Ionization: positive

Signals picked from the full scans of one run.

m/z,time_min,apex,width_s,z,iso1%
549.311,7.92,4.5e1,4,-,-
639.245,7.92,1.8e1,4,-,-
140.996,7.92,1.0e1,3,-,-
112.961,7.92,2.1e1,4,-,-
182.984,7.92,1.7e1,5,-,-
531.292,7.92,1.6e1,6,-,-
100.508,7.93,2.9e1,27,-,-
241.884,7.93,2.4e1,6,-,-
115.965,7.93,2.4e1,4,-,-
115.968,7.94,2.2e1,6,-,-
184.976,7.94,1.8e1,6,-,-
171.995,7.95,2.3e1,6,-,-
567.316,7.95,2.1e1,9,-,-
275.892,7.95,1.2e1,5,-,-
159.963,7.96,1.6e1,8,-,-
113.017,7.96,1.2e1,5,-,-
549.302,7.97,4.2e1,6,-,-
140.957,7.98,1.0e1,3,-,-
258.883,7.99,1.7e1,5,-,-
303.881,7.99,1.5e1,8,-,-
145.937,8.01,2.0e1,4,-,-
158.003,8.01,1.1e1,4,-,-
184.981,8.02,2.8e1,3,-,-
139.985,8.02,2.6e1,7,-,-
143.956,8.02,1.9e1,4,-,-
140.989,8.05,1.8e1,5,-,-
241.889,8.07,2.5e1,5,-,-
100.010,8.07,1.1e1,3,-,-
256.907,8.07,1.0e1,2,-,-
111.519,8.08,1.7e1,36,-,-
184.975,8.10,2.5e1,3,-,-
126.963,8.10,1.1e1,4,-,-
171.993,8.13,3.2e1,3,-,-
115.964,8.13,2.6e1,14,-,-
182.974,8.14,2.1e1,6,-,-
126.953,8.14,1.3e1,4,-,-
113.015,8.15,1.1e1,19,-,-
140.997,8.18,1.3e1,5,-,-
143.961,8.20,1.9e1,7,-,-
111.984,8.22,3.8e1,12,-,-
169.978,8.22,3.0e1,4,-,-
126.958,8.22,1.7e1,5,-,-
149.952,8.26,1.3e1,4,-,-
241.885,8.27,2.7e1,8,-,-
139.989,8.27,2.7e1,3,-,-
145.927,8.27,1.8e1,3,-,-
115.967,8.29,2.7e1,7,-,-
154.987,8.29,2.2e1,6,-,-
141.957,8.30,6.7e1,5,-,-
112.515,8.30,1.3e1,14,-,-
169.976,8.30,2.4e1,3,-,-
159.961,8.30,2.3e1,9,-,-
171.994,8.32,2.3e1,20,-,-
117.940,8.32,1.2e1,5,-,-
137.981,8.34,1.3e1,5,-,-
147.963,8.34,1.3e1,4,-,-
139.988,8.35,2.5e1,5,-,-
114.968,8.35,1.3e1,7,-,-
117.961,8.35,1.3e1,10,-,-
143.963,8.37,2.0e1,3,-,-
184.985,8.39,2.0e1,5,-,-
303.882,8.39,1.7e1,8,-,-
112.958,8.41,2.1e1,18,-,-
156.968,8.41,1.7e1,7,-,-
114.974,8.41,1.6e1,6,-,-
100.012,8.42,1.0e1,14,-,-
111.983,8.45,3.0e1,3,-,-
112.520,8.46,1.1e1,6,-,-
165.985,8.46,1.1e1,6,-,-
241.889,8.47,2.7e1,2,-,-
159.967,8.47,2.0e1,11,-,-
143.958,8.47,1.8e1,5,-,-
114.071,8.47,1.1e1,5,-,-
169.976,8.49,2.1e1,5,-,-
140.997,8.49,1.1e1,7,-,-
258.889,8.51,2.5e1,6,-,-
139.985,8.52,2.8e1,4,-,-
100.506,8.52,3.0e1,5,-,-
171.990,8.52,2.1e1,9,-,-
172.986,8.52,1.3e1,3,-,-
111.983,8.54,3.2e1,9,-,-
145.934,8.54,1.8e1,8,-,-
241.884,8.55,3.4e1,6,-,-
113.013,8.55,1.0e1,6,-,-
176.967,8.56,1.2e1,10,-,-
112.962,8.57,2.4e1,7,-,-
265.103,8.58,2.0e1,4,-,-
241.889,8.59,2.7e1,4,-,-
172.979,8.59,1.2e1,5,-,-
169.978,8.61,2.8e1,6,-,-
154.987,8.61,2.4e1,5,-,-
140.995,8.62,1.4e1,8,-,-
114.972,8.63,1.5e1,6,-,-
114.964,8.64,1.3e1,4,-,-
265.116,8.64,1.0e1,5,-,-
110.020,8.69,3.3e1,4,-,-
115.968,8.70,2.4e1,4,-,-
112.957,8.71,2.5e1,5,-,-
171.992,8.72,2.1e1,6,-,-
265.102,8.73,1.7e1,3,-,-
